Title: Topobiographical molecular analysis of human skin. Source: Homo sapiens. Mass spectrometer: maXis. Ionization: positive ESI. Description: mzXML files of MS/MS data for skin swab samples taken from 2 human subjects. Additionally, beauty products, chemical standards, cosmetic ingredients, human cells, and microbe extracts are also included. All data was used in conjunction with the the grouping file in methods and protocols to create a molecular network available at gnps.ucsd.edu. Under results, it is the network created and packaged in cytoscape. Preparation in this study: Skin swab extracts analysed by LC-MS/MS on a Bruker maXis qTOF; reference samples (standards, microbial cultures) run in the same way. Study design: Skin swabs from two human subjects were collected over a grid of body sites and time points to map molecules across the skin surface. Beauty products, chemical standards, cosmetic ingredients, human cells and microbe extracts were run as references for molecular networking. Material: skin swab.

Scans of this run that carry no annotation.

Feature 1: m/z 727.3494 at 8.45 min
108.0772 (2.9)
132.1021 (3.7)
135.1125 (3.1)
145.1007 (3.1)
149.0656 (3.5)
149.1253 (3.1)
163.0774 (3.1)
170.9981 (4.1)
171.9797 (3.2)
227.1359 (3.7)
227.1988 (3.2)
307.2438 (3.2)
337.1021 (100.0)
338.1050 (26.0)
339.1134 (3.7)
351.2043 (3.4)
379.2704 (4.1)
391.2030 (3.9)
413.2656 (12.4)
613.4294 (3.4)
724.5689 (4.2)
725.5967 (2.9)

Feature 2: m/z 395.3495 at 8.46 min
95.0846 (22.0)
105.0684 (34.8)
109.0984 (24.2)
117.0687 (20.5)
119.0849 (25.3)
131.0836 (27.8)
133.0980 (100.0)
145.0991 (99.6)
147.1137 (33.0)
157.0986 (30.4)
159.1151 (52.7)
161.1288 (22.7)
173.1315 (50.2)
185.1290 (21.6)
187.1442 (22.3)
213.1601 (25.6)
241.1911 (37.4)
255.2089 (33.3)
287.2684 (21.2)
289.2846 (21.6)
315.2995 (24.2)
393.2965 (40.3)

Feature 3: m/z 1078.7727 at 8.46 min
105.0296 (67.8)
114.1520 (64.5)
123.0448 (93.5)
173.1497 (71.0)
206.1001 (64.5)
207.1432 (71.0)
233.1163 (100.0)
234.1191 (61.3)
259.2063 (71.0)
268.1617 (67.8)
287.1716 (67.8)
300.2823 (61.3)
339.1187 (64.5)
361.1960 (71.0)
409.1425 (64.5)
490.4686 (71.0)
537.3614 (71.0)
694.3991 (64.5)
698.4653 (67.8)
775.5018 (64.5)
925.5397 (64.5)
1062.7758 (64.5)

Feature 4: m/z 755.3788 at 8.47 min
115.1077 (8.5)
122.1049 (9.6)
141.0673 (8.1)
147.1168 (7.8)
163.1453 (7.8)
307.1530 (9.3)
337.1025 (12.2)
341.3411 (8.5)
343.1577 (8.5)
365.1324 (100.0)
366.1404 (14.1)
367.1414 (9.3)
410.3780 (9.6)
425.3659 (7.8)
436.7709 (8.9)
553.3745 (9.6)
603.3809 (7.8)
639.5580 (8.1)
712.9736 (8.5)
719.4703 (8.5)
746.5334 (7.8)
753.5573 (9.6)

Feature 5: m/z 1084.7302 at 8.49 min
157.0975 (22.0)
173.1547 (18.9)
187.0721 (18.1)
204.0841 (18.1)
229.1054 (18.1)
245.1268 (18.9)
255.2300 (18.1)
270.2426 (17.3)
293.1657 (23.6)
293.2202 (20.5)
337.0786 (18.1)
338.1051 (19.7)
343.2535 (17.3)
384.1874 (20.5)
426.3133 (17.3)
499.3671 (17.3)
542.4194 (17.3)
553.8699 (18.1)
1079.8236 (41.7)
1080.8206 (100.0)
1081.8221 (43.3)
1082.8373 (18.1)

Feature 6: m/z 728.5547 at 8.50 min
141.1121 (17.2)
159.0823 (20.9)
176.0946 (17.9)
177.1065 (17.2)
219.0705 (17.9)
227.1246 (29.1)
293.2101 (17.9)
319.1424 (17.9)
337.1026 (100.0)
341.3336 (29.8)
347.2210 (17.2)
365.1326 (29.8)
385.3675 (20.9)
427.2335 (17.9)
453.2483 (22.4)
483.3657 (20.2)
484.3672 (17.9)
508.4269 (17.2)
521.3942 (17.2)
707.6904 (21.7)
711.5600 (40.3)
712.5640 (43.3)

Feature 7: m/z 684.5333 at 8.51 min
115.1119 (28.0)
133.0821 (52.0)
177.1099 (40.0)
181.1134 (24.0)
193.1244 (24.0)
240.1346 (26.0)
337.0985 (36.0)
339.1088 (26.0)
341.3427 (37.0)
342.3452 (31.0)
343.1797 (24.0)
365.1345 (35.0)
366.1319 (38.0)
367.1367 (51.0)
395.3500 (26.0)
424.3655 (26.0)
443.9756 (28.0)
491.4195 (25.0)
667.5333 (100.0)
668.5430 (63.0)
669.5522 (52.0)
681.5493 (35.0)

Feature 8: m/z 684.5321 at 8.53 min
111.1198 (29.3)
114.0881 (26.3)
121.0963 (23.2)
133.0829 (36.4)
143.0719 (28.3)
160.0893 (26.3)
161.0878 (22.2)
173.1493 (32.3)
177.1131 (38.4)
227.1264 (30.3)
245.2355 (24.2)
248.0957 (22.2)
265.1614 (45.4)
338.0936 (27.3)
342.3441 (33.3)
365.1363 (30.3)
366.1357 (58.6)
385.3746 (30.3)
412.3626 (23.2)
667.5317 (100.0)
668.5333 (51.5)
681.5418 (36.4)

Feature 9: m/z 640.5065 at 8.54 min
95.0482 (11.2)
131.0687 (9.0)
221.1340 (14.2)
251.1741 (9.0)
265.1614 (17.2)
331.1910 (10.3)
337.1047 (19.4)
341.3418 (14.7)
347.2133 (9.9)
359.2673 (9.0)
365.1408 (13.8)
371.2252 (13.4)
373.2457 (9.9)
385.3602 (9.0)
395.3182 (9.9)
398.3519 (10.3)
483.3696 (14.7)
535.4496 (13.4)
623.5063 (100.0)
625.5042 (9.9)
637.5287 (11.6)
638.5217 (9.5)

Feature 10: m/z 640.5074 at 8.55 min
95.0695 (9.1)
107.0871 (8.2)
133.0841 (34.0)
134.0882 (7.9)
137.1070 (8.5)
177.1117 (18.2)
178.1132 (10.7)
205.1248 (8.2)
221.1361 (11.6)
299.2390 (8.2)
309.2758 (11.0)
337.0986 (11.3)
341.3472 (18.9)
365.1411 (8.8)
365.7820 (7.9)
371.2266 (21.4)
386.3618 (10.7)
621.4575 (8.8)
623.5071 (100.0)
624.5097 (44.7)
625.5094 (14.5)
637.5364 (14.2)

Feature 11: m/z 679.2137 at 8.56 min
174.0898 (3.0)
265.2488 (2.7)
283.2605 (6.4)
284.2585 (5.3)
293.2813 (2.5)
337.1013 (34.7)
338.1063 (8.0)
339.1087 (3.2)
365.1324 (100.0)
366.1370 (18.6)
419.2329 (3.0)
423.1704 (2.6)
433.3326 (2.5)
466.9195 (2.6)
534.3691 (2.7)
544.4722 (2.8)
559.3104 (2.7)
655.9106 (2.5)
676.4743 (3.4)
676.6020 (5.0)
677.4752 (8.4)
677.5973 (3.2)

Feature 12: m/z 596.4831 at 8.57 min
133.0846 (22.3)
145.0957 (9.6)
149.1274 (9.3)
184.2089 (9.3)
221.1395 (11.3)
227.1805 (9.9)
265.1570 (12.7)
269.7133 (8.9)
283.1995 (9.3)
297.1894 (8.9)
309.1910 (9.9)
311.2540 (13.7)
327.1970 (11.6)
328.2014 (12.0)
339.2905 (14.7)
341.3418 (9.9)
385.3630 (14.0)
553.4207 (10.6)
579.4814 (100.0)
580.4879 (51.1)
581.4844 (10.3)
593.5140 (10.3)

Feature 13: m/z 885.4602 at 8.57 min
133.1001 (34.3)
177.0909 (100.0)
178.0937 (43.3)
257.0723 (35.8)
261.1366 (31.4)
265.0871 (32.8)
341.2628 (35.8)
342.2633 (31.4)
346.0105 (31.4)
365.1325 (35.8)
423.3155 (34.3)
490.3492 (32.8)
545.2314 (68.7)
563.3536 (59.7)
577.2920 (35.8)
599.2869 (44.8)
600.4439 (38.8)
606.3973 (31.4)
715.4117 (37.3)
763.4534 (47.8)
785.6661 (32.8)
883.6061 (53.7)

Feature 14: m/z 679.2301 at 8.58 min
159.1174 (4.2)
189.0761 (3.8)
208.1199 (4.0)
215.1742 (4.4)
225.2160 (4.4)
264.2623 (4.4)
283.2607 (13.7)
337.1009 (71.0)
337.1443 (4.2)
338.1020 (11.1)
350.2244 (4.4)
365.1334 (100.0)
366.1359 (25.9)
377.2397 (4.0)
406.1796 (4.8)
409.3673 (4.0)
570.4053 (4.0)
579.4915 (4.6)
634.2590 (4.0)
663.9908 (4.2)
676.5902 (7.2)
677.4587 (4.2)

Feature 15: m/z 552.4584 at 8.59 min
133.0847 (38.8)
155.9932 (7.1)
177.1101 (22.9)
178.1139 (7.3)
195.1246 (11.8)
221.1349 (7.8)
261.1497 (6.0)
267.1468 (6.5)
283.1725 (29.5)
284.1741 (6.0)
284.2580 (6.8)
297.3166 (6.8)
301.2789 (7.1)
309.1319 (6.3)
337.0971 (10.3)
341.3371 (14.4)
373.2540 (7.1)
535.4546 (100.0)
536.4584 (45.1)
537.4561 (11.1)
538.4589 (6.0)
549.4109 (5.8)

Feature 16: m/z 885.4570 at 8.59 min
109.1005 (75.0)
125.0977 (75.0)
127.0734 (71.9)
149.0960 (71.9)
177.0917 (100.0)
201.1045 (78.2)
228.0656 (65.7)
244.1257 (71.9)
247.0763 (96.9)
255.1588 (65.7)
266.2280 (71.9)
277.1730 (65.7)
411.3653 (84.4)
439.3675 (75.0)
439.4425 (75.0)
479.8188 (84.4)
509.3959 (81.3)
527.9778 (75.0)
543.3675 (75.0)
798.6038 (68.8)
847.6184 (81.3)
881.5622 (87.5)

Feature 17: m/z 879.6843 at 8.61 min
95.0853 (6.5)
105.0358 (6.0)
125.0956 (5.4)
177.0935 (7.6)
201.1160 (7.6)
211.0908 (6.0)
261.1050 (5.7)
337.1024 (7.3)
365.1367 (13.3)
429.3691 (14.6)
431.3824 (5.7)
449.3592 (6.2)
451.3507 (100.0)
452.3523 (20.9)
453.3611 (12.5)
469.3619 (45.8)
470.3618 (8.4)
534.3903 (7.9)
537.2652 (5.7)
575.4698 (6.0)
671.5342 (6.2)
863.5768 (7.6)

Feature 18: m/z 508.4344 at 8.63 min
117.0938 (7.1)
130.0242 (8.1)
133.0860 (18.9)
155.1776 (12.2)
167.1054 (7.1)
173.0269 (8.4)
177.1120 (18.9)
183.1047 (6.8)
187.1460 (6.4)
193.1166 (7.1)
219.1446 (6.8)
227.1331 (7.1)
239.1457 (11.2)
241.1624 (7.1)
295.2261 (7.8)
297.3150 (7.1)
317.0829 (6.8)
427.3536 (7.4)
491.4290 (100.0)
492.4352 (30.1)
494.4359 (7.8)
505.3797 (10.1)

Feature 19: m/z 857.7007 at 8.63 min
119.0814 (10.8)
125.0912 (6.1)
159.1128 (5.9)
173.1274 (11.0)
175.1122 (6.4)
211.1278 (6.1)
215.1835 (6.9)
277.1536 (9.3)
277.2529 (5.9)
303.2640 (5.9)
338.1071 (8.8)
339.3281 (9.3)
365.1268 (13.7)
370.3118 (5.9)
393.3497 (8.8)
411.3560 (6.9)
429.3704 (100.0)
430.3732 (28.9)
431.3809 (8.6)
597.1324 (6.1)
854.6672 (6.1)
855.6678 (6.4)

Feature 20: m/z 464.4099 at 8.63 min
106.0694 (6.4)
117.0895 (5.1)
127.1498 (5.1)
133.0834 (18.1)
140.0375 (4.9)
141.1124 (6.1)
151.0945 (9.5)
155.1793 (5.1)
169.1988 (5.4)
177.1099 (5.6)
191.1737 (4.9)
195.1204 (34.7)
196.1148 (5.1)
213.1294 (6.1)
221.1475 (4.9)
341.3485 (5.6)
359.2044 (5.1)
419.3441 (4.9)
427.3413 (4.9)
447.4012 (100.0)
448.4048 (44.3)
449.4058 (7.8)

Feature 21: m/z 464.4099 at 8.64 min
117.0892 (5.3)
133.0845 (9.7)
151.0967 (7.0)
159.1150 (5.1)
161.1251 (4.8)
173.1339 (5.3)
177.1092 (12.1)
179.1391 (5.3)
180.8729 (4.8)
193.1218 (6.3)
195.1204 (35.8)
217.0742 (5.1)
218.2004 (4.8)
255.2677 (9.7)
256.2635 (5.3)
313.3034 (6.1)
314.3168 (5.1)
341.3361 (13.3)
361.3245 (5.3)
447.4012 (100.0)
448.4086 (34.1)
449.4040 (9.4)

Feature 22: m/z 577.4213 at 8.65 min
173.1529 (26.7)
177.1648 (21.7)
195.1384 (20.8)
259.0943 (19.2)
261.1065 (47.5)
269.7236 (20.0)
298.7388 (31.7)
337.0987 (40.8)
337.3125 (20.0)
338.0984 (40.8)
353.2412 (20.8)
365.1325 (72.5)
433.1924 (18.3)
545.4522 (18.3)
560.9062 (20.0)
568.9310 (78.3)
569.4338 (100.0)
569.9236 (45.0)
570.0212 (20.8)
571.4117 (48.3)
572.4332 (19.2)
574.3632 (22.5)

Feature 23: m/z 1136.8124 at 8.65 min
115.1070 (86.1)
170.1178 (91.7)
173.1508 (63.9)
179.1391 (58.3)
201.1158 (63.9)
210.1471 (69.4)
211.0790 (52.8)
268.8099 (55.6)
270.1741 (52.8)
273.8334 (69.4)
282.2771 (61.2)
365.1387 (100.0)
474.3515 (55.6)
565.4545 (63.9)
602.4679 (55.6)
627.4384 (77.8)
701.3950 (55.6)
705.5080 (58.3)
716.4976 (58.3)
1098.8124 (55.6)
1133.6775 (97.2)
1135.0905 (58.3)

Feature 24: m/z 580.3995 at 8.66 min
115.1105 (10.7)
117.0895 (27.5)
173.1487 (22.3)
233.1715 (13.3)
272.1961 (10.7)
298.7336 (8.7)
315.2970 (9.1)
327.7468 (12.0)
337.1050 (15.2)
347.2953 (8.4)
349.2617 (8.4)
387.2685 (10.0)
398.2771 (8.7)
408.9092 (9.1)
568.9329 (55.3)
569.4340 (78.3)
569.9379 (31.1)
571.4152 (28.1)
572.4099 (12.0)
577.4461 (100.0)
577.9421 (65.4)
578.4421 (37.9)

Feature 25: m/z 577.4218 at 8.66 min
115.1082 (35.9)
117.0887 (27.3)
173.1515 (18.3)
174.1539 (14.1)
175.1318 (13.8)
233.1713 (23.7)
243.1678 (14.1)
261.1086 (16.7)
269.7152 (18.6)
298.7398 (19.2)
328.2701 (10.3)
328.7644 (10.3)
337.1023 (49.0)
338.1096 (10.9)
356.7698 (12.8)
365.1352 (11.5)
568.9319 (97.8)
569.4323 (100.0)
569.9338 (45.5)
571.4073 (53.5)
571.9077 (16.0)
575.4134 (13.5)

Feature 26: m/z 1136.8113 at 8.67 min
115.1098 (80.0)
117.0935 (62.2)
138.0633 (42.2)
173.1510 (100.0)
175.1356 (42.2)
231.1965 (55.6)
245.9930 (46.7)
299.7244 (53.3)
305.1214 (42.2)
317.1671 (48.9)
333.1263 (42.2)
365.1339 (46.7)
410.2127 (48.9)
413.9256 (46.7)
531.3406 (42.2)
585.1578 (44.4)
589.3928 (42.2)
797.6654 (46.7)
841.4012 (51.1)
880.9617 (44.4)
1000.4432 (46.7)
1120.8506 (46.7)

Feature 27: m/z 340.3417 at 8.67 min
105.0307 (30.7)
163.0715 (74.4)
247.0262 (17.5)
267.0167 (16.8)
338.1037 (100.0)

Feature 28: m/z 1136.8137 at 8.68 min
101.0881 (52.5)
115.0737 (57.5)
117.0901 (100.0)
157.1252 (55.0)
159.1252 (52.5)
173.1527 (97.5)
205.0969 (60.0)
209.1915 (57.5)
213.1525 (60.0)
267.1114 (52.5)
275.2074 (52.5)
300.1725 (60.0)
309.2790 (62.5)
337.0982 (55.0)
357.2850 (55.0)
365.1862 (57.5)
379.2976 (52.5)
411.2367 (52.5)
465.3367 (52.5)
533.3874 (52.5)
572.4691 (70.0)
1119.8529 (67.5)

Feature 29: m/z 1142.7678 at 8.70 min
115.1143 (18.5)
117.0851 (19.3)
123.1155 (18.5)
174.1532 (18.5)
220.1374 (19.3)
238.8122 (26.0)
249.1465 (19.3)
319.1855 (18.5)
395.3429 (19.3)
466.3376 (18.5)
495.8909 (24.4)
496.3116 (18.5)
523.4973 (20.2)
563.4658 (23.5)
564.4014 (19.3)
608.3191 (23.5)
866.2604 (19.3)
1137.8661 (47.9)
1138.8807 (100.0)
1139.8635 (61.3)
1140.0404 (19.3)
1140.8772 (22.7)

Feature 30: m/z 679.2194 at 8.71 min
107.0401 (2.8)
112.0505 (3.4)
163.0743 (3.1)
283.2638 (7.9)
284.2610 (5.6)
313.2672 (2.8)
337.1008 (35.4)
338.1029 (5.8)
339.1101 (4.4)
341.3340 (2.8)
365.1338 (100.0)
366.1361 (20.6)
367.1397 (6.1)
441.3705 (3.0)
599.3786 (2.8)
659.5016 (2.8)
675.6227 (3.0)
676.4478 (3.4)
676.5920 (5.8)
677.3892 (3.1)
677.4354 (3.2)
677.5169 (4.3)

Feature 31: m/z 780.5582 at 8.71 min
117.0826 (8.2)
118.1243 (8.2)
132.9880 (8.9)
239.2456 (8.9)
255.2312 (12.8)
271.1622 (8.2)
283.2651 (16.4)
316.2053 (10.0)
320.3302 (8.9)
337.1010 (29.9)
339.1154 (7.8)
365.1349 (100.0)
366.1429 (21.7)
437.8772 (8.2)
441.3287 (8.2)
465.3763 (17.4)
466.3678 (10.7)
547.4677 (8.2)
731.4767 (9.3)
772.5654 (24.2)
777.5831 (11.7)
778.6729 (25.6)

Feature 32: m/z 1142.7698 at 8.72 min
105.0673 (30.6)
115.1098 (25.9)
121.0985 (29.4)
132.0905 (25.9)
174.1520 (25.9)
175.1276 (25.9)
197.0760 (25.9)
211.0904 (29.4)
261.1398 (25.9)
319.0286 (25.9)
337.1009 (27.1)
349.6963 (35.3)
365.1340 (28.2)
366.1378 (40.0)
573.4529 (30.6)
588.4565 (27.1)
723.5443 (35.3)
1060.4209 (27.1)
1137.8500 (49.4)
1138.8544 (100.0)
1139.7931 (37.6)
1139.8691 (100.0)

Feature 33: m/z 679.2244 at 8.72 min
149.1274 (4.1)
159.1349 (4.0)
219.1204 (3.6)
219.1734 (4.5)
219.2087 (4.1)
259.1997 (4.0)
271.2436 (4.1)
283.2595 (11.4)
284.2634 (3.8)
337.1022 (62.3)
338.1052 (10.4)
338.6646 (4.1)
349.2317 (3.6)
363.1329 (4.1)
365.1328 (100.0)
366.1341 (23.6)
367.1330 (7.9)
547.4409 (3.6)
623.4352 (4.0)
676.4620 (4.0)
676.6038 (5.0)
677.6127 (7.6)

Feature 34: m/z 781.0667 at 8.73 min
95.0463 (8.6)
101.0959 (8.2)
115.1115 (19.5)
163.0701 (7.9)
164.0733 (7.9)
173.1534 (16.1)
175.1359 (8.9)
189.1514 (8.6)
255.2302 (15.8)
283.2651 (10.6)
322.2468 (8.6)
337.0992 (38.0)
365.1339 (100.0)
366.1374 (30.5)
371.0559 (8.9)
465.3675 (18.8)
471.3507 (8.2)
476.2886 (8.2)
777.7762 (8.6)
778.6717 (16.8)
779.4869 (8.6)
779.5657 (8.9)

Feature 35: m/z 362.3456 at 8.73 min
105.0325 (30.9)
106.0360 (5.5)
163.0726 (100.0)
164.0759 (16.2)
240.7235 (3.3)
243.0969 (4.0)
279.1938 (3.2)
295.9774 (3.3)
301.1405 (3.5)
319.2168 (3.2)
360.2555 (3.2)

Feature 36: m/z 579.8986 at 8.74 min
115.1098 (7.5)
117.0876 (9.3)
173.1517 (14.3)
175.1326 (7.5)
197.0761 (7.7)
231.1932 (20.0)
298.7419 (9.5)
311.2573 (7.9)
327.7575 (8.3)
330.2332 (10.9)
338.1150 (8.3)
366.2768 (7.1)
560.4945 (16.1)
568.9334 (28.0)
569.4337 (43.3)
569.9402 (15.5)
571.4081 (17.1)
571.9131 (16.3)
572.4137 (8.7)
576.9457 (8.3)
577.4471 (89.9)
577.9473 (100.0)

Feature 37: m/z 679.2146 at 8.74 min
155.1252 (3.0)
163.1452 (3.2)
165.0681 (3.0)
183.0074 (3.2)
213.1609 (3.2)
247.1012 (3.2)
255.1793 (3.3)
261.1097 (7.7)
283.2610 (11.6)
319.2632 (3.2)
330.7320 (3.0)
337.1020 (41.9)
338.1028 (5.7)
339.1064 (7.3)
365.1332 (100.0)
366.1370 (22.1)
367.1342 (3.8)
423.3589 (3.2)
439.9592 (3.0)
465.2716 (3.4)
676.6010 (5.5)
677.4462 (3.8)

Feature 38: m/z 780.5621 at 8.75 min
115.1077 (9.7)
164.0734 (6.0)
173.1530 (9.4)
181.0761 (5.6)
221.1382 (5.8)
243.9423 (6.0)
255.2320 (21.0)
256.2336 (12.8)
283.2599 (14.0)
293.1726 (5.6)
337.1019 (11.6)
338.1030 (11.1)
349.2579 (5.3)
360.1689 (8.0)
361.1883 (7.5)
365.1333 (100.0)
366.1405 (22.0)
466.3472 (5.8)
481.2655 (8.5)
601.4774 (8.7)
777.5307 (6.8)
778.6696 (15.0)

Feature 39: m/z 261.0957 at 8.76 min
113.0596 (50.0)
125.0977 (79.0)
129.0895 (65.8)
207.1376 (94.7)
225.1463 (100.0)
259.1152 (81.6)

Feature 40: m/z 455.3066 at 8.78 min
123.1118 (6.9)
125.0528 (6.9)
141.1098 (8.0)
143.0680 (24.9)
151.0761 (8.3)
163.1147 (7.6)
175.0133 (100.0)
175.1566 (9.3)
176.0145 (7.6)
181.0815 (6.9)
186.1189 (7.3)
189.1609 (8.6)
193.0177 (19.4)
286.9054 (8.3)
315.2016 (7.3)
381.3286 (8.3)
416.9081 (7.3)
435.3965 (7.6)
437.3734 (19.4)
440.3430 (8.6)
452.5037 (11.4)
453.3553 (7.6)

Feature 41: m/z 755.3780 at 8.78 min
141.1110 (7.3)
147.0782 (8.8)
205.8404 (6.8)
231.1987 (6.2)
267.1662 (7.1)
272.1941 (7.3)
298.7339 (6.2)
304.2191 (6.8)
325.2770 (6.5)
329.3126 (6.5)
337.1014 (100.0)
338.1063 (17.8)
339.1092 (6.5)
343.1530 (6.2)
365.1335 (7.1)
387.2214 (7.3)
441.2894 (6.5)
467.3926 (7.9)
503.3039 (7.1)
667.0018 (7.9)
717.3438 (6.5)
753.5583 (6.5)

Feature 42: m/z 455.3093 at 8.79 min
95.0871 (5.9)
97.0661 (5.4)
98.0646 (6.2)
109.1005 (5.1)
116.0824 (5.9)
125.0573 (16.7)
137.1304 (5.6)
141.1098 (5.1)
143.0681 (8.7)
157.1200 (6.7)
175.0142 (100.0)
175.1435 (4.9)
176.0169 (15.6)
193.0210 (13.1)
240.1502 (6.2)
295.2996 (4.9)
301.1580 (5.4)
313.3020 (6.4)
316.1653 (3.8)
437.3568 (4.9)
441.3073 (4.9)
453.3225 (3.8)

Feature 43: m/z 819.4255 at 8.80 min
133.0979 (6.9)
138.0972 (5.3)
139.0720 (5.3)
155.1302 (6.1)
175.9496 (6.4)
191.1019 (5.6)
261.0693 (6.1)
261.2171 (6.1)
265.1358 (5.9)
293.1012 (8.2)
337.1074 (5.9)
342.2305 (5.3)
365.1320 (100.0)
366.1367 (56.4)
367.1429 (14.6)
477.3091 (5.9)
505.4072 (5.9)
625.4627 (5.3)
805.5349 (5.6)
817.2236 (5.3)
817.3955 (6.4)
817.6125 (9.6)

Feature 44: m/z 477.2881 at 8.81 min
111.0781 (44.7)
125.0942 (73.7)
126.1003 (28.9)
131.0780 (31.6)
143.1066 (34.2)
145.1006 (31.6)
163.1123 (30.3)
175.0113 (36.8)
177.1277 (28.9)
194.1261 (31.6)
196.9912 (50.0)
197.0511 (31.6)
197.1153 (28.9)
223.1681 (28.9)
247.1669 (30.3)
259.1647 (28.9)
298.8715 (30.3)
327.3242 (36.8)
337.0940 (43.4)
337.1508 (100.0)
385.2562 (30.3)
463.3884 (35.5)

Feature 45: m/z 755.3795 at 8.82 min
135.0847 (5.8)
137.0886 (5.8)
155.1055 (6.1)
227.1357 (6.1)
234.0522 (5.8)
253.1382 (7.6)
265.0582 (7.3)
283.1429 (5.8)
302.1387 (6.1)
321.2557 (7.9)
337.1029 (100.0)
338.1052 (22.5)
339.1144 (8.5)
365.1321 (13.7)
410.3337 (7.0)
420.2355 (6.4)
439.9177 (7.0)
440.3390 (6.1)
507.4369 (6.1)
594.4925 (6.7)
683.5758 (6.1)
752.6243 (6.1)

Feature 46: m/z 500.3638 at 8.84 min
111.1158 (6.7)
123.0824 (6.7)
135.1148 (7.3)
175.0145 (100.0)
176.0183 (6.3)
177.0156 (9.7)
193.0237 (6.0)
217.0916 (6.3)
239.2362 (6.7)
261.1095 (7.3)
315.1691 (19.7)
316.1733 (10.7)
337.1020 (16.7)
338.1127 (7.3)
365.1364 (8.7)
366.2086 (8.3)
377.1899 (8.0)
381.3483 (6.3)
411.3049 (6.3)
455.3266 (21.0)
456.3356 (12.7)
498.3552 (7.0)

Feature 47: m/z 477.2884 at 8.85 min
105.0692 (46.9)
107.1038 (57.1)
119.0856 (46.9)
121.0594 (42.9)
125.0947 (44.9)
127.1161 (49.0)
132.9857 (42.9)
135.1149 (46.9)
143.1031 (91.8)
149.0209 (87.8)
175.0122 (69.4)
190.1085 (57.1)
197.9901 (46.9)
237.1407 (40.8)
255.2241 (51.0)
265.1394 (42.9)
297.8553 (59.2)
317.1730 (42.9)
327.0297 (42.9)
337.1523 (100.0)
338.1558 (77.6)
437.2909 (42.9)

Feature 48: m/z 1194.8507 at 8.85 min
118.0768 (76.9)
119.0878 (88.4)
131.0827 (84.6)
137.1260 (80.7)
193.1386 (76.9)
200.9525 (88.4)
245.0743 (100.0)
261.2142 (96.2)
275.0656 (100.0)
283.1398 (76.9)
289.2375 (92.3)
295.2396 (76.9)
388.0361 (80.7)
398.3807 (88.4)
419.2705 (96.2)
482.6761 (84.6)
551.3517 (84.6)
573.4576 (84.6)
610.4393 (80.7)
665.4377 (80.7)
685.4318 (80.7)
777.4694 (88.4)

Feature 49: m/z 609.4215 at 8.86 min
115.1114 (20.8)
173.1518 (20.8)
231.1983 (13.1)
243.1825 (9.2)
267.1529 (10.3)
269.7208 (17.5)
285.2092 (9.4)
285.2335 (12.5)
423.3596 (100.0)
424.3615 (33.3)
578.4880 (9.7)
597.9523 (30.3)
598.4528 (40.3)
598.9570 (25.0)
600.4314 (15.6)
600.9247 (10.8)
601.4311 (9.2)
606.4670 (87.5)
606.9690 (76.1)
607.4158 (51.7)
607.4711 (53.6)
607.5374 (13.3)

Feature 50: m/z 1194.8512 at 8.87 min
97.1005 (32.8)
117.0885 (37.7)
132.9881 (36.1)
133.1051 (37.7)
173.1531 (100.0)
174.1550 (50.8)
207.0950 (37.7)
221.2186 (34.4)
231.1932 (62.3)
279.0967 (37.7)
291.2192 (42.6)
293.2108 (39.3)
337.1063 (52.5)
365.1442 (36.1)
407.3276 (34.4)
439.3600 (36.1)
558.4711 (34.4)
599.4586 (44.3)
605.4741 (36.1)
649.4572 (52.5)
1043.5103 (36.1)
1193.1614 (34.4)

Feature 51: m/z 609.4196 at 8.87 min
115.1096 (17.3)
117.0907 (13.2)
173.1526 (15.0)
214.1524 (6.8)
233.1752 (13.2)
241.1998 (7.5)
269.7148 (8.8)
270.2197 (8.1)
330.2377 (6.5)
330.7328 (7.9)
423.3614 (9.7)
424.3615 (6.8)
597.9542 (30.6)
598.4559 (32.0)
598.9548 (24.3)
599.4606 (9.4)
600.4294 (24.1)
600.9281 (14.0)
606.4670 (100.0)
606.9694 (91.2)
607.4178 (38.8)
607.4702 (47.2)

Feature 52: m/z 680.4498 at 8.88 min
215.1398 (4.8)
251.0459 (5.5)
261.1067 (19.8)
308.1126 (5.3)
327.0757 (29.5)
327.1379 (4.5)
328.0824 (9.5)
337.1026 (69.3)
338.1084 (14.8)
365.1342 (100.0)
366.1378 (26.4)
383.1415 (28.5)
384.1406 (8.9)
416.3085 (4.5)
439.2002 (25.2)
440.2050 (8.9)
495.2635 (9.7)
607.3915 (5.6)
663.4520 (54.7)
664.4556 (26.6)
665.4637 (6.0)
677.5639 (5.3)

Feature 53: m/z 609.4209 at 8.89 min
115.1102 (12.7)
117.0880 (10.4)
173.1519 (23.0)
174.1532 (6.3)
175.1289 (5.1)
231.1935 (12.7)
233.1699 (12.3)
267.1547 (4.4)
269.7166 (10.0)
289.2357 (7.3)
298.7407 (4.6)
327.7538 (4.0)
330.2392 (4.4)
597.9557 (30.3)
598.4536 (30.8)
598.9538 (14.0)
600.4275 (14.2)
600.9377 (5.7)
601.4326 (8.5)
606.4689 (88.9)
606.9689 (100.0)
607.4697 (51.7)

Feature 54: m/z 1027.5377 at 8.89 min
317.1695 (3.5)
365.1352 (100.0)
366.1374 (15.2)
367.1349 (4.2)
383.1369 (3.9)
439.2000 (3.3)
475.3748 (2.5)
495.2669 (4.2)
573.4069 (3.2)
574.4161 (2.4)
663.4582 (2.2)
664.4456 (5.3)
685.4355 (10.6)
686.4293 (5.2)

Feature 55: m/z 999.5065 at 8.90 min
106.0571 (2.4)
109.0634 (2.4)
199.1417 (2.6)
236.1285 (2.3)
286.2195 (2.8)
291.1479 (2.3)
336.2259 (2.5)
336.7656 (2.6)
337.1020 (100.0)
337.1488 (5.7)
338.1061 (14.6)
341.2829 (2.8)
365.1350 (5.1)
383.1292 (2.3)
439.1984 (2.8)
471.2614 (2.6)
495.7541 (2.7)
579.4930 (2.4)
664.4639 (2.7)
685.4338 (13.6)
686.4401 (6.6)
687.4465 (4.1)

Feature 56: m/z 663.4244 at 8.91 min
132.0907 (18.4)
241.2022 (17.1)
251.0418 (36.2)
251.1967 (18.4)
275.1083 (16.5)
302.1216 (17.1)
304.2229 (15.8)
307.1025 (15.8)
327.0757 (76.3)
365.1288 (55.3)
366.1339 (25.7)
383.1396 (100.0)
384.1347 (41.5)
439.2002 (61.8)
495.2592 (40.1)
551.3244 (42.1)
552.3182 (21.1)
553.3373 (17.1)
607.3887 (67.1)
608.3905 (40.1)
608.4414 (22.4)
661.4516 (21.1)

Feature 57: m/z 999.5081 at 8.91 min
193.0888 (2.5)
211.1311 (2.1)
254.1769 (2.6)
263.1521 (2.1)
281.1360 (2.3)
298.7376 (2.7)
303.1268 (2.1)
336.3020 (2.0)
337.1017 (100.0)
338.1050 (18.6)
339.1080 (4.6)
341.2751 (2.0)
343.2282 (2.4)
358.3002 (2.2)
365.1367 (2.2)
367.3281 (2.2)
495.2578 (2.5)
664.4640 (2.7)
685.4297 (17.8)
686.4335 (8.0)
687.4481 (2.7)
965.7239 (2.5)

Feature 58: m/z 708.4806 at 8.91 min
175.1305 (3.1)
187.1132 (3.0)
214.1608 (3.7)
251.0443 (3.5)
261.1031 (4.2)
267.1563 (3.0)
307.1064 (3.3)
327.0780 (5.0)
328.0765 (4.2)
365.1331 (100.0)
366.1381 (23.2)
383.1360 (20.3)
384.1414 (5.5)
439.2014 (11.0)
440.2065 (5.0)
495.2593 (13.1)
608.3848 (3.1)
663.4525 (24.5)
664.4446 (7.6)
665.4496 (3.5)
704.5952 (3.3)
705.4886 (4.2)

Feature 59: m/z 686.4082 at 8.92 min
97.0279 (61.5)
117.0893 (61.5)
175.1410 (56.4)
211.0878 (61.5)
213.1640 (61.5)
216.1643 (64.1)
233.0765 (100.0)
292.8326 (71.8)
299.2946 (59.0)
307.2508 (64.1)
341.1686 (59.0)
360.2447 (59.0)
381.2514 (61.5)
406.2563 (79.5)
441.2074 (74.4)
602.4759 (64.1)
610.4243 (59.0)
651.4895 (69.2)
665.5912 (59.0)
666.4515 (84.6)
682.8434 (59.0)
683.9349 (71.8)

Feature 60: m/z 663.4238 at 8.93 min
220.8633 (13.8)
239.1130 (13.2)
251.0426 (44.4)
254.0055 (14.3)
298.7407 (12.7)
302.2180 (14.8)
311.2852 (12.7)
327.0753 (97.8)
328.0787 (41.3)
365.1346 (37.0)
381.9500 (14.3)
383.1403 (65.0)
384.1381 (28.6)
401.2463 (14.8)
439.1992 (39.7)
440.1987 (34.9)
495.2645 (15.9)
496.2637 (14.3)
551.3226 (27.5)
552.3311 (13.2)
607.3854 (100.0)
608.3895 (47.6)
